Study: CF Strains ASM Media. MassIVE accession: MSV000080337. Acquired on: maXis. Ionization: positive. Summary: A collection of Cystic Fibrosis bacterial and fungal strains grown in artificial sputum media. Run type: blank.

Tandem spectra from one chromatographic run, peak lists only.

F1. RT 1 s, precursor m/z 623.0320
267.9406 : 5; 285.9499 : 5; 289.9430 : 5; 312.9435 : 5; 331.9537 : 8; 332.9445 : 5
349.9642 : 5; 351.9627 : 8; 353.9580 : 7; 371.9687 : 5; 393.9698 : 24; 394.9701 : 7
395.9664 : 7; 411.9783 : 6; 413.9763 : 15; 414.9640 : 7; 415.9695 : 24; 455.9879 : 17
457.9822 : 5; 475.9934 : 24; 477.9885 : 35; 540.0059 : 95; 540.1200 : 6; 541.0093 : 12
542.0168 : 7; 558.0164 : 26; 559.0207 : 6; 623.0312 : 100

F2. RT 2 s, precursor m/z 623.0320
125.9946 : 7; 186.9615 : 5; 247.9339 : 5; 289.9426 : 12; 290.9250 : 9; 309.9473 : 5
331.9555 : 12; 333.9523 : 7; 349.9684 : 7; 354.9377 : 8; 373.9626 : 7; 391.9780 : 6
393.9688 : 15; 395.9688 : 9; 413.9768 : 21; 415.9731 : 11; 455.9865 : 24; 457.9838 : 6
475.9919 : 15; 477.9895 : 34; 478.9894 : 5; 519.9978 : 5; 538.0142 : 6; 540.0054 : 93
541.0076 : 11; 558.0143 : 44; 559.0128 : 7; 623.0318 : 100

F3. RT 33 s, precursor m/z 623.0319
123.9941 : 5; 125.9930 : 7; 168.0045 : 5; 204.9739 : 6; 212.9208 : 5; 269.9427 : 9
285.9533 : 6; 287.9478 : 4; 289.9442 : 12; 291.9373 : 6; 331.9526 : 9; 333.9507 : 7
351.9605 : 12; 353.9535 : 6; 374.9413 : 4; 393.9668 : 19; 395.9610 : 8; 413.9726 : 11
415.9702 : 15; 455.9876 : 22; 457.9824 : 11; 475.9926 : 23; 477.9903 : 30; 478.9956 : 7
540.0050 : 99; 541.0112 : 16; 558.0134 : 26; 623.0311 : 100

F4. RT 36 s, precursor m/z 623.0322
245.9363 : 6; 270.9806 : 6; 287.9496 : 7; 290.9274 : 5; 291.9327 : 7; 309.9459 : 7
311.9487 : 10; 331.9523 : 6; 333.9502 : 5; 349.9624 : 5; 351.9581 : 14; 352.9564 : 5
353.9544 : 5; 393.9673 : 29; 395.9760 : 6; 413.9773 : 15; 414.9838 : 10; 415.9716 : 26
416.9589 : 5; 455.9870 : 16; 457.9797 : 7; 475.9924 : 23; 477.9890 : 47; 540.0065 : 92
541.0089 : 19; 558.0167 : 31; 559.0179 : 6; 623.0311 : 100

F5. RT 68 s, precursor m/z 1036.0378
112.0870 : 9; 115.0355 : 21; 116.9797 : 8; 413.1418 : 8; 414.2785 : 8; 415.2623 : 11
526.9874 : 13; 607.7421 : 13; 622.0217 : 8; 645.1474 : 10; 654.8068 : 10; 711.2136 : 8
725.7596 : 7; 742.9813 : 8; 743.8322 : 8; 774.7568 : 7; 781.5607 : 8; 832.6172 : 7
879.7204 : 11; 901.2289 : 8; 922.0230 : 8; 943.6815 : 7; 943.9879 : 100; 944.1151 : 10
945.0010 : 27; 945.1049 : 8; 945.9876 : 14; 968.9523 : 9

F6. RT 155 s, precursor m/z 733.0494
115.0377 : 8; 397.0340 : 8; 399.0228 : 5; 401.8311 : 7; 448.8486 : 4; 465.9682 : 6
478.1430 : 6; 543.6457 : 6; 546.8112 : 4; 547.5925 : 5; 566.7026 : 8; 568.4216 : 9
586.8578 : 6; 591.9057 : 7; 602.7835 : 6; 603.1740 : 4; 605.0159 : 5; 605.7300 : 5
622.0320 : 5; 623.0637 : 4; 631.5574 : 5; 642.9886 : 5; 644.0124 : 100; 644.1082 : 4
644.1877 : 5; 645.0054 : 17; 648.3377 : 7; 675.7461 : 7

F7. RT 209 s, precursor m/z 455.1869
115.0336 : 10; 118.9206 : 8; 153.0662 : 10; 175.1313 : 7; 187.8252 : 8; 202.9604 : 8
209.1350 : 11; 229.2180 : 9; 239.0887 : 100; 239.1374 : 11; 239.7433 : 8; 240.0963 : 9
240.9544 : 9; 241.0964 : 10; 241.8501 : 7; 255.0113 : 6; 256.9004 : 11; 265.0245 : 13
290.9417 : 9; 292.1127 : 12; 295.1272 : 17; 313.1420 : 7; 329.1096 : 9; 334.3703 : 13
338.0699 : 8; 341.2351 : 9; 342.8896 : 12; 397.2339 : 7

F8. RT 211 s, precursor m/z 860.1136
161.9871 : 13; 227.1611 : 10; 239.0885 : 100; 240.3037 : 5; 262.1650 : 10; 284.0793 : 9
357.1849 : 10; 383.8074 : 7; 407.1481 : 11; 470.2516 : 11; 480.9200 : 9; 488.8647 : 9
569.8773 : 8; 622.0298 : 9; 638.7361 : 12; 644.0170 : 7; 669.0654 : 10; 670.0427 : 9
671.7882 : 11; 690.7568 : 10; 691.4937 : 10; 732.8105 : 6; 768.0048 : 10

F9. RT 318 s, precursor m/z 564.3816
123.1168 : 37; 132.0632 : 42; 149.0133 : 46; 172.9781 : 37; 191.0178 : 40; 307.1342 : 35
313.2610 : 26; 323.1397 : 39; 332.8670 : 33; 372.0253 : 27; 375.1990 : 20; 383.7723 : 30
393.4749 : 21; 398.8280 : 36; 406.4144 : 30; 431.0415 : 41; 434.8031 : 45; 436.9592 : 30
447.1737 : 26; 465.0458 : 26; 472.8891 : 41; 481.0028 : 24; 550.2002 : 19; 560.6660 : 32
561.6455 : 22; 564.3732 : 100

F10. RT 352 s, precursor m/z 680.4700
102.0622 : 60; 119.0811 : 62; 133.0727 : 61; 145.0101 : 63; 163.0033 : 56; 164.9225 : 73
166.9762 : 62; 248.8024 : 51; 264.1612 : 73; 269.9140 : 76; 354.9720 : 54; 406.9598 : 62
409.0437 : 70; 430.8973 : 66; 436.2077 : 68; 444.0143 : 52; 451.0750 : 100; 453.5524 : 60
457.7106 : 52; 459.9163 : 54; 488.8518 : 70; 496.7950 : 50; 496.9988 : 51; 540.0226 : 51
586.6556 : 54; 620.7388 : 55; 622.0221 : 54; 647.7609 : 56

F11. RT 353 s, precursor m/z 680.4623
154.0072 : 27; 175.0420 : 20; 197.9258 : 14; 211.1812 : 20; 235.1824 : 21; 258.9182 : 19
264.1000 : 31; 292.0926 : 16; 307.1555 : 18; 386.7303 : 20; 424.3166 : 28; 433.9026 : 20
437.2021 : 17; 453.1886 : 20; 510.9487 : 25; 515.9801 : 19; 545.0420 : 18; 546.9836 : 24
551.0118 : 18; 563.1547 : 14; 595.3544 : 17; 613.9972 : 18; 614.7658 : 20; 622.0391 : 43
641.0448 : 16; 645.0068 : 15; 678.4414 : 20; 680.4649 : 100

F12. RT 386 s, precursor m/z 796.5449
121.0020 : 37; 223.0485 : 31; 252.1404 : 21; 295.9167 : 25; 345.0390 : 31; 366.9741 : 25
399.1698 : 25; 443.7756 : 23; 451.2228 : 23; 469.1792 : 34; 484.0904 : 22; 500.0925 : 26
505.0121 : 35; 536.2230 : 34; 562.1689 : 21; 618.5171 : 22; 622.4139 : 25; 631.2578 : 27
636.0716 : 24; 672.1854 : 20; 681.1777 : 23; 735.1298 : 24; 736.4886 : 26; 736.9095 : 30
754.1638 : 26; 777.2991 : 34; 794.8884 : 34; 796.5522 : 100

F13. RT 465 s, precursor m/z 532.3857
101.0587 : 36; 115.9609 : 23; 142.9494 : 23; 142.9660 : 12; 194.1131 : 23; 203.0853 : 20
226.1110 : 18; 232.9805 : 18; 258.8703 : 16; 278.8206 : 17; 296.8169 : 13; 301.1408 : 20
311.2592 : 13; 326.2780 : 20; 371.2517 : 29; 381.0479 : 16; 384.1975 : 17; 403.6745 : 24
405.0536 : 15; 412.9612 : 14; 413.2480 : 16; 415.2427 : 15; 437.0139 : 21; 457.1924 : 21
457.2731 : 23; 458.9622 : 25; 471.2313 : 16; 532.3910 : 100

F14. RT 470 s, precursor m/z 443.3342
124.9367 : 7; 133.1049 : 6; 142.9470 : 5; 149.0256 : 5; 243.1102 : 7; 261.1204 : 7
283.2630 : 22; 284.2677 : 6; 300.2876 : 11; 300.3411 : 3; 301.2814 : 5; 315.0266 : 5
324.2131 : 7; 338.9224 : 5; 340.3192 : 9; 341.2392 : 5; 341.3249 : 10; 342.3307 : 7
367.3401 : 4; 377.2039 : 4; 384.2481 : 6; 399.2455 : 3; 405.1816 : 9; 418.4042 : 7
419.2015 : 6; 440.4114 : 5; 441.3213 : 7; 443.3339 : 100

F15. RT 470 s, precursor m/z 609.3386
88.0481 : 11; 185.0406 : 6; 199.0938 : 8; 257.1365 : 6; 266.9733 : 5; 271.1731 : 8
282.8581 : 6; 284.2707 : 7; 300.9822 : 5; 311.2558 : 6; 321.2432 : 8; 343.2324 : 5
349.1835 : 6; 365.3046 : 8; 393.2981 : 6; 441.2169 : 8; 445.1967 : 5; 462.2943 : 5
468.3704 : 5; 517.8423 : 5; 534.9997 : 5; 549.0872 : 10; 551.4093 : 7; 566.2868 : 6
589.1046 : 9; 602.5792 : 5; 607.3134 : 10; 609.3386 : 100

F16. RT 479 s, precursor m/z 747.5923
86.1023 : 13; 95.0848 : 8; 109.1000 : 11; 125.0345 : 10; 147.1220 : 10; 184.0731 : 100
184.0954 : 14; 265.2579 : 9; 283.2360 : 9; 301.1443 : 12; 312.7832 : 7; 319.9784 : 9
339.2446 : 8; 341.2995 : 9; 361.1033 : 8; 374.7357 : 10; 414.9390 : 10; 474.1702 : 8
490.2201 : 10; 561.3590 : 12; 575.4962 : 10; 603.5342 : 17; 605.5532 : 11; 606.5306 : 11
606.5635 : 9; 648.5864 : 8; 649.0725 : 8; 665.0362 : 12

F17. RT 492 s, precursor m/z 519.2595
98.9733 : 5; 107.0829 : 6; 136.0566 : 12; 149.0256 : 12; 150.0198 : 10; 164.9277 : 9
233.9951 : 7; 256.8561 : 11; 284.2740 : 6; 308.1144 : 6; 311.2908 : 10; 326.8995 : 6
333.0924 : 8; 346.8950 : 9; 347.2694 : 6; 358.9420 : 9; 363.1747 : 15; 364.1771 : 8
368.3542 : 8; 419.2255 : 9; 442.2154 : 8; 447.2837 : 7; 458.2471 : 7; 485.2987 : 9
516.3777 : 7; 517.2273 : 6; 517.3616 : 12; 519.2596 : 100

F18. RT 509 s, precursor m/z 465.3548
87.0456 : 11; 89.0601 : 15; 102.0915 : 22; 109.1000 : 14; 123.1215 : 12; 125.1035 : 15
133.0866 : 10; 184.0739 : 9; 184.1333 : 12; 184.9480 : 12; 254.0254 : 6; 262.2653 : 7
286.1541 : 11; 302.8302 : 7; 310.3202 : 9; 311.2940 : 44; 328.3199 : 10; 340.1496 : 8
349.2654 : 8; 353.2218 : 15; 368.3491 : 100; 369.1980 : 13; 369.3508 : 30; 412.3842 : 9
423.2611 : 6; 424.4684 : 10; 451.2782 : 8; 465.3517 : 35

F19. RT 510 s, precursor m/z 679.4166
85.1036 : 8; 115.0828 : 5; 211.1235 : 8; 234.0164 : 8; 253.0726 : 6; 267.1190 : 6
282.2900 : 6; 292.3000 : 7; 304.0871 : 8; 309.3054 : 6; 326.1847 : 7; 350.3062 : 7
351.2929 : 5; 353.2627 : 6; 383.1696 : 7; 402.2221 : 6; 420.2034 : 5; 433.1909 : 6
495.2665 : 8; 496.2683 : 6; 537.5362 : 8; 551.3295 : 9; 592.4196 : 5; 609.3895 : 6
659.0622 : 6; 663.4480 : 6; 677.4371 : 5; 679.4143 : 100

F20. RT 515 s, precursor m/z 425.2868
58.0234 : 12; 95.0926 : 16; 105.1112 : 12; 121.0744 : 13; 137.1324 : 12; 145.0486 : 16
164.9304 : 10; 170.9920 : 18; 182.0354 : 14; 184.0740 : 13; 185.0732 : 11; 252.8736 : 8
268.1473 : 8; 269.0725 : 7; 274.9574 : 14; 277.0544 : 7; 354.9688 : 8; 385.2856 : 13
388.0374 : 15; 406.4193 : 7; 408.9881 : 10; 425.2874 : 100

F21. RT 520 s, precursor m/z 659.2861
99.0822 : 12; 142.9424 : 9; 158.9682 : 10; 185.1247 : 13; 231.0158 : 13; 264.2719 : 10
276.1652 : 8; 281.1959 : 10; 312.2915 : 8; 325.2630 : 12; 356.2509 : 12; 376.3097 : 12
394.0873 : 10; 452.3053 : 8; 456.1393 : 9; 464.2971 : 12; 487.3069 : 9; 527.1759 : 9
551.3212 : 11; 574.0909 : 8; 582.2440 : 9; 583.2600 : 23; 589.8484 : 8; 607.4497 : 9
613.4268 : 14; 642.5867 : 13; 657.2932 : 12; 659.2867 : 100

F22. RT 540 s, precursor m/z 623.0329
212.9095 : 7; 232.9139 : 7; 264.2689 : 21; 290.9241 : 11; 291.9334 : 7; 309.9608 : 9
331.9512 : 9; 351.9620 : 28; 352.9556 : 8; 353.9541 : 8; 371.9660 : 7; 391.9739 : 8
393.9708 : 11; 394.9695 : 7; 395.9598 : 10; 413.9748 : 20; 415.9680 : 24; 416.9657 : 11
455.9880 : 17; 475.9908 : 18; 477.9877 : 38; 540.0065 : 83; 541.0045 : 18; 556.2654 : 8
558.0160 : 41; 559.0436 : 7; 604.6013 : 7; 623.0334 : 100

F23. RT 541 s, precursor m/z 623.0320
105.9832 : 9; 264.2664 : 16; 269.9379 : 14; 282.2784 : 14; 289.9503 : 8; 291.9349 : 9
309.9526 : 9; 331.9517 : 16; 332.9329 : 8; 351.9549 : 8; 353.9579 : 10; 373.9581 : 8
393.9683 : 16; 395.9655 : 11; 411.9799 : 9; 413.9757 : 17; 414.9638 : 8; 415.9738 : 17
416.9673 : 12; 455.9889 : 27; 457.9830 : 8; 475.9908 : 23; 477.9887 : 33; 540.0052 : 100
541.0066 : 18; 558.0193 : 40; 614.7416 : 7; 623.0327 : 74

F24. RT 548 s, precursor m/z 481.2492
105.0094 : 10; 138.1165 : 5; 155.1789 : 8; 181.9469 : 6; 184.0767 : 7; 191.8957 : 7
201.9709 : 11; 247.0439 : 7; 253.0507 : 7; 256.2609 : 6; 275.0728 : 8; 293.1232 : 8
310.2748 : 5; 313.2794 : 8; 315.2740 : 6; 326.9573 : 6; 405.2060 : 5; 407.2132 : 8
408.8314 : 6; 425.1785 : 11; 425.2111 : 7; 426.1876 : 8; 445.3565 : 6; 446.3639 : 6
460.3861 : 11; 460.4757 : 5; 465.2142 : 7; 481.2464 : 100

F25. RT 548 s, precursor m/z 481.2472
91.0521 : 8; 131.0830 : 10; 133.0820 : 9; 150.0637 : 9; 167.0561 : 7; 184.8893 : 7
193.0843 : 7; 198.0435 : 8; 200.1949 : 8; 225.9916 : 11; 235.0466 : 8; 240.2518 : 7
253.0664 : 7; 255.0879 : 9; 264.7532 : 8; 275.0763 : 7; 285.2638 : 7; 292.0860 : 9
293.0867 : 10; 314.3004 : 10; 382.3569 : 8; 383.0063 : 10; 425.1835 : 42; 426.1930 : 13
441.2923 : 8; 466.6987 : 9; 479.3409 : 9; 481.2453 : 100

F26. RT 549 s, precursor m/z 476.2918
147.1148 : 10; 160.1256 : 9; 168.1086 : 8; 187.0988 : 11; 235.1673 : 7; 251.0434 : 7
251.0686 : 9; 266.9539 : 10; 273.1573 : 11; 291.0767 : 64; 291.1206 : 13; 292.0776 : 8
306.1219 : 8; 307.1047 : 8; 321.2136 : 7; 347.1369 : 63; 348.1425 : 27; 375.2421 : 9
400.0922 : 9; 402.7607 : 7; 403.2031 : 100; 404.2074 : 28; 406.2052 : 8; 432.7072 : 7
459.2708 : 9; 460.2580 : 9; 462.2774 : 8; 472.7604 : 8

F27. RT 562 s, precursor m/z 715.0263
117.0915 : 26; 118.0942 : 8; 139.0736 : 9; 155.1071 : 8; 157.1040 : 8; 157.1264 : 7
175.1321 : 28; 184.0706 : 8; 186.1208 : 9; 199.1389 : 10; 215.1430 : 8; 233.1765 : 22
234.1808 : 11; 235.1583 : 8; 287.8718 : 7; 291.2125 : 13; 309.2567 : 7; 326.7021 : 7
349.2638 : 11; 353.2818 : 7; 391.2747 : 8; 411.3030 : 8; 429.2733 : 11; 571.4504 : 7
577.5151 : 100; 578.5208 : 31; 603.3923 : 7; 712.4882 : 8

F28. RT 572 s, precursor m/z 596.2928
87.0456 : 7; 89.0563 : 9; 97.0976 : 7; 136.8857 : 10; 139.0712 : 10; 184.8839 : 7
190.9028 : 7; 205.1044 : 7; 207.2080 : 8; 267.1228 : 7; 276.1220 : 7; 280.3050 : 7
296.9985 : 7; 309.3286 : 15; 310.3145 : 17; 311.3074 : 11; 312.3088 : 7; 327.3348 : 11
335.7607 : 7; 375.0149 : 7; 385.1552 : 8; 390.3274 : 7; 424.9599 : 7; 445.1968 : 8
584.6935 : 7; 593.5857 : 8; 593.6342 : 7; 596.2908 : 100

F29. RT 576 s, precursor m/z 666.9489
87.0443 : 65; 88.0462 : 19; 117.0895 : 42; 118.1005 : 18; 137.1113 : 19; 157.9671 : 23
159.1360 : 17; 203.1291 : 29; 211.2043 : 29; 233.1683 : 29; 252.2706 : 30; 261.1645 : 20
264.2674 : 100; 266.2773 : 22; 282.2782 : 42; 285.8245 : 17; 307.2008 : 19; 322.2831 : 20
478.9174 : 18; 496.2789 : 17; 630.6205 : 21; 631.6127 : 47; 646.6215 : 29; 648.6338 : 32
649.6287 : 44; 663.4413 : 25; 664.4444 : 20; 665.4246 : 17

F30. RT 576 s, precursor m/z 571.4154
95.0130 : 11; 116.0190 : 9; 124.0894 : 11; 133.0659 : 8; 149.0571 : 8; 150.0684 : 12
161.1333 : 11; 204.2540 : 13; 208.1331 : 9; 221.1112 : 10; 271.1075 : 9; 287.1535 : 10
294.1346 : 12; 300.2653 : 10; 310.3165 : 10; 311.2932 : 11; 334.9670 : 8; 340.7693 : 10
347.1375 : 12; 361.1421 : 12; 387.4538 : 11; 403.2352 : 13; 407.1807 : 9; 487.4379 : 8
498.3029 : 9; 543.2661 : 15; 569.5696 : 8; 571.4178 : 100

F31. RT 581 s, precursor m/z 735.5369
108.0850 : 12; 117.0908 : 42; 118.0942 : 19; 131.0330 : 13; 137.1091 : 28; 146.1159 : 13
149.8836 : 14; 159.1336 : 13; 175.1340 : 33; 184.0730 : 100; 185.0779 : 14; 233.1712 : 21
234.1746 : 25; 242.1721 : 15; 244.8429 : 15; 280.0170 : 15; 318.1606 : 13; 333.0817 : 12
349.2579 : 20; 425.8047 : 14; 591.5396 : 25; 618.5773 : 12; 635.5863 : 13; 732.4665 : 21
732.5446 : 12; 733.4716 : 20; 733.5597 : 21; 733.6763 : 12

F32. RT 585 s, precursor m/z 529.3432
88.0779 : 10; 95.0828 : 10; 109.1000 : 18; 113.0785 : 8; 117.0895 : 8; 130.0970 : 9
158.0320 : 10; 177.1152 : 11; 184.8891 : 10; 233.1504 : 10; 267.1128 : 8; 283.2630 : 9
305.0924 : 28; 341.1840 : 8; 344.3121 : 10; 361.1609 : 25; 361.1956 : 8; 362.1612 : 13
376.7913 : 9; 377.2776 : 8; 417.1647 : 11; 417.2144 : 100; 418.2234 : 22; 473.2801 : 17
473.3361 : 11; 473.3894 : 8; 509.4265 : 9; 527.4016 : 9

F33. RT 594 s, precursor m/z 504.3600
123.1179 : 17; 126.0769 : 16; 165.1600 : 15; 175.9768 : 16; 235.0499 : 16; 265.0648 : 20
266.0677 : 18; 279.0230 : 14; 286.2615 : 13; 291.1186 : 19; 292.1027 : 15; 297.8588 : 11
321.1263 : 41; 347.1285 : 17; 347.1785 : 63; 348.1774 : 14; 355.2269 : 13; 367.1609 : 13
373.1860 : 12; 377.1888 : 100; 378.1930 : 23; 404.2473 : 15; 429.2444 : 13; 433.2503 : 50
434.2498 : 13; 459.3092 : 22; 489.3199 : 24; 501.4218 : 12

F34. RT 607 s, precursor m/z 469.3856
95.9103 : 6; 97.1054 : 6; 99.0286 : 9; 102.0883 : 10; 144.1042 : 10; 151.1466 : 9
172.1243 : 4; 181.9439 : 9; 194.9974 : 11; 201.0928 : 9; 232.2042 : 5; 251.8595 : 6
270.2570 : 7; 275.2009 : 6; 275.9599 : 8; 283.2524 : 8; 364.2374 : 5; 369.3655 : 8
379.3034 : 9; 382.4341 : 10; 413.3083 : 5; 423.2114 : 6; 423.4486 : 5; 430.3239 : 7
467.3251 : 6; 467.3552 : 6; 467.3939 : 7; 469.3848 : 100

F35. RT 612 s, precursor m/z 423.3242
94.0775 : 7; 110.0956 : 11; 115.9694 : 8; 129.0561 : 9; 138.0924 : 14; 156.1040 : 18
156.1236 : 8; 157.1037 : 5; 174.1515 : 7; 180.9478 : 6; 186.9871 : 8; 188.0923 : 6
212.1963 : 8; 220.0099 : 7; 222.1380 : 7; 230.0254 : 10; 284.0962 : 7; 316.9097 : 6
329.1783 : 8; 343.1327 : 6; 352.2321 : 7; 377.2081 : 7; 378.4059 : 7; 389.3105 : 6
396.8419 : 6; 406.4187 : 6; 408.2963 : 5; 423.3242 : 100

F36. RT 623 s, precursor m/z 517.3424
81.0669 : 7; 97.0995 : 6; 190.9164 : 7; 221.1259 : 9; 227.0295 : 7; 251.0475 : 99
252.0415 : 13; 252.0624 : 6; 290.9827 : 6; 304.2776 : 7; 307.1078 : 100; 308.1109 : 20
349.1528 : 7; 357.0463 : 7; 363.1306 : 7; 363.1720 : 91; 364.1741 : 29; 367.9764 : 7
381.1865 : 13; 399.2414 : 7; 419.2392 : 21; 461.2390 : 7; 473.3393 : 7; 477.2700 : 8
515.3153 : 14; 515.3503 : 29; 515.5377 : 7; 517.3397 : 13

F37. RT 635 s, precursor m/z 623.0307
125.0633 : 6; 186.9617 : 7; 204.9705 : 6; 212.9150 : 6; 264.2681 : 14; 265.2706 : 11
269.9355 : 7; 282.2752 : 11; 287.9496 : 8; 311.9488 : 8; 329.9536 : 6; 331.9511 : 21
351.9602 : 7; 353.9569 : 11; 371.9657 : 9; 393.9736 : 25; 413.9754 : 23; 415.9691 : 23
416.9781 : 7; 455.9862 : 10; 457.9804 : 6; 475.9913 : 22; 477.9880 : 51; 540.0057 : 100
541.0087 : 9; 558.0125 : 30; 621.3934 : 7; 623.0309 : 99

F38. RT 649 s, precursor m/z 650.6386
138.9071 : 13; 246.1601 : 16; 247.2373 : 12; 252.2671 : 23; 262.2478 : 23; 264.2687 : 100
265.2672 : 22; 268.3000 : 13; 282.1329 : 16; 282.2739 : 39; 282.3066 : 16; 283.2712 : 30
305.1277 : 14; 311.2802 : 12; 399.1501 : 13; 495.1263 : 14; 512.4191 : 12; 525.4194 : 13
580.4326 : 13; 609.3905 : 12; 616.4328 : 15; 630.6053 : 19; 635.6407 : 12; 647.4413 : 35
647.5082 : 15; 647.6398 : 13; 648.4296 : 13; 648.6162 : 13

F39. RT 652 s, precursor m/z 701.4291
88.0517 : 10; 105.0153 : 11; 114.1335 : 8; 115.0774 : 8; 173.0750 : 9; 197.1267 : 8
223.1019 : 7; 243.2850 : 8; 263.1442 : 9; 273.1864 : 9; 313.1816 : 15; 359.0246 : 8
375.3263 : 8; 399.2372 : 9; 429.0424 : 9; 460.3810 : 8; 475.2872 : 9; 481.3607 : 9
495.2631 : 8; 501.4402 : 8; 520.5368 : 7; 605.5463 : 18; 644.3503 : 8; 698.4480 : 8
698.9525 : 7; 699.3729 : 8; 699.6569 : 8; 701.4271 : 100

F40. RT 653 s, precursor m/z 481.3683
107.0129 : 9; 107.0849 : 11; 121.0983 : 11; 123.1147 : 11; 124.0473 : 13; 158.9304 : 7
204.1773 : 9; 216.8371 : 13; 241.1582 : 12; 243.8979 : 6; 255.2274 : 10; 263.1967 : 37
264.2018 : 20; 265.1995 : 9; 265.8343 : 9; 272.9763 : 7; 283.2660 : 8; 299.3083 : 8
312.1681 : 11; 313.1797 : 10; 343.1549 : 7; 355.0695 : 7; 407.0241 : 11; 423.2076 : 10
446.9724 : 16; 462.2773 : 11; 479.2480 : 7; 481.3664 : 100

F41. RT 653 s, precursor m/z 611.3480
82.9444 : 9; 105.0031 : 10; 263.1898 : 18; 273.1931 : 9; 282.2791 : 12; 283.2626 : 9
295.1889 : 9; 312.6952 : 11; 313.1347 : 10; 313.1801 : 100; 314.1829 : 22; 315.1816 : 22
316.1919 : 9; 348.1774 : 11; 363.2253 : 8; 371.1022 : 11; 382.2050 : 9; 544.9862 : 11
552.9739 : 7; 553.3887 : 70; 553.4976 : 11; 554.3912 : 16; 608.4388 : 9; 608.6497 : 10
609.3364 : 11; 609.4000 : 7; 609.5180 : 10; 609.5671 : 12

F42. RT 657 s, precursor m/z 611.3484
67.8860 : 12; 87.0437 : 7; 89.0620 : 7; 105.0020 : 14; 117.0896 : 8; 123.1148 : 7
145.0940 : 7; 241.2140 : 9; 244.1331 : 10; 257.2450 : 7; 264.2617 : 9; 272.9404 : 8
273.1900 : 8; 283.2662 : 9; 307.2219 : 8; 310.3062 : 8; 312.1696 : 9; 313.1800 : 100
314.1792 : 23; 315.1753 : 16; 359.2548 : 7; 417.2584 : 7; 517.4445 : 7; 553.3892 : 57
554.3940 : 31; 555.3892 : 9; 602.1694 : 7; 607.5570 : 9

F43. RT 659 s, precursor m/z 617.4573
86.1005 : 22; 87.0423 : 23; 100.0760 : 20; 105.0015 : 28; 131.0353 : 19; 175.1395 : 19
252.2670 : 18; 264.1971 : 17; 285.9491 : 22; 288.1888 : 18; 313.1812 : 82; 315.1801 : 34
325.2198 : 22; 328.2812 : 22; 352.0274 : 18; 393.9648 : 33; 411.9724 : 20; 475.9816 : 22
537.2922 : 20; 539.9958 : 20; 553.3912 : 100; 554.3896 : 30; 558.0168 : 51; 558.1190 : 24
558.4900 : 19; 559.5259 : 19; 614.6382 : 18; 615.5804 : 30

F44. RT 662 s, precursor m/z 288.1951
57.9234 : 16; 70.9431 : 8; 105.0521 : 11; 114.9996 : 10; 117.9559 : 12; 128.0675 : 15
146.0590 : 26; 147.0725 : 9; 159.8917 : 10; 162.0531 : 11; 167.1870 : 9; 173.0610 : 15
173.0803 : 13; 175.0626 : 100; 186.0555 : 53; 186.0967 : 21; 187.0578 : 12; 187.1531 : 9
188.0216 : 12; 188.0703 : 50; 189.0749 : 17; 202.0809 : 28; 219.8745 : 16; 222.1026 : 11
231.1364 : 13; 243.2496 : 12; 286.1779 : 24; 288.1919 : 58

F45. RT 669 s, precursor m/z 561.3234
115.9095 : 18; 123.1192 : 17; 142.0193 : 14; 209.2474 : 15; 213.0545 : 14; 227.1854 : 13
233.9130 : 12; 281.3023 : 12; 282.2809 : 29; 299.3037 : 10; 310.3102 : 30; 346.2330 : 14
389.2991 : 12; 469.3002 : 13; 514.3922 : 12; 515.3168 : 56; 515.4341 : 15; 516.3098 : 11
517.3856 : 10; 521.0681 : 13; 524.4359 : 12; 544.4669 : 11; 558.5176 : 10; 558.5499 : 12
559.1006 : 14; 559.3767 : 66; 559.5172 : 48; 561.3251 : 100

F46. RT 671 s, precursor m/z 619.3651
125.9965 : 25; 156.1362 : 22; 264.0486 : 20; 264.2704 : 37; 268.9193 : 20; 331.8494 : 21
331.9531 : 33; 332.9695 : 25; 351.9624 : 40; 353.9534 : 21; 371.9620 : 26; 372.1411 : 23
393.9730 : 39; 413.9712 : 39; 415.2389 : 26; 455.9787 : 55; 475.9891 : 31; 476.9938 : 25
477.9875 : 57; 478.1003 : 27; 540.0062 : 100; 541.0070 : 33; 558.0187 : 69; 566.3628 : 28
573.3519 : 28; 594.4581 : 22; 602.3502 : 22; 619.3669 : 55

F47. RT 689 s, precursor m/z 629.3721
97.0605 : 16; 101.9440 : 12; 175.1237 : 10; 207.9585 : 8; 227.9532 : 11; 265.1901 : 10
288.9453 : 9; 340.0398 : 10; 355.0812 : 10; 371.2559 : 8; 426.9582 : 9; 441.2089 : 10
484.4674 : 9; 496.2599 : 17; 497.2611 : 8; 503.2946 : 10; 528.9664 : 9; 543.3500 : 11
552.3344 : 9; 561.5479 : 12; 563.4856 : 9; 569.3994 : 13; 595.4667 : 9; 609.4011 : 9
613.6926 : 11; 627.4638 : 11; 627.6680 : 12; 629.3727 : 100

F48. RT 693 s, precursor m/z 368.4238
93.0681 : 10; 110.0573 : 8; 163.1051 : 11; 188.0708 : 9; 189.0753 : 11; 222.1205 : 11
242.1412 : 8; 244.1405 : 7; 324.3290 : 9; 325.1948 : 13; 325.3264 : 9; 366.3356 : 11
368.4205 : 100

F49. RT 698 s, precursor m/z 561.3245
140.0481 : 9; 201.1636 : 12; 205.1102 : 13; 255.2276 : 10; 282.2842 : 24; 309.3230 : 11
309.3650 : 9; 310.3126 : 11; 313.1948 : 11; 330.8470 : 7; 359.1569 : 9; 395.0031 : 11
461.1582 : 10; 489.4943 : 11; 513.3513 : 8; 515.3210 : 23; 516.3282 : 8; 517.3269 : 8
540.4761 : 10; 556.6405 : 11; 558.3630 : 7; 558.4006 : 9; 558.4617 : 12; 559.2747 : 9
559.3798 : 44; 559.5114 : 13; 559.5511 : 11; 561.3196 : 100

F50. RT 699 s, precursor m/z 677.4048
87.0437 : 15; 115.0743 : 14; 198.8667 : 9; 249.0317 : 11; 264.2714 : 11; 310.3062 : 8
339.2776 : 16; 345.7561 : 12; 376.3788 : 11; 403.3113 : 9; 407.2451 : 8; 439.1984 : 12
461.0771 : 10; 471.2962 : 13; 512.2620 : 14; 512.3564 : 12; 559.3875 : 9; 567.3139 : 10
629.8858 : 10; 631.3984 : 11; 632.4027 : 10; 644.2401 : 14; 645.5223 : 9; 661.7084 : 11
674.6812 : 10; 675.4421 : 20; 675.6265 : 13; 677.4078 : 100

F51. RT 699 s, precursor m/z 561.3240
123.1148 : 8; 141.0874 : 10; 251.0465 : 9; 282.2780 : 8; 291.2304 : 9; 310.0716 : 9
310.3062 : 24; 312.2913 : 6; 321.1352 : 6; 321.6804 : 8; 327.1836 : 9; 327.3346 : 13
341.2614 : 7; 383.0101 : 7; 429.9905 : 5; 469.3152 : 7; 508.0101 : 6; 515.3135 : 19
516.3101 : 5; 555.7263 : 5; 557.4005 : 7; 557.4334 : 6; 558.4852 : 8; 558.5582 : 7
559.3767 : 20; 559.4601 : 7; 559.5142 : 8; 561.3194 : 100
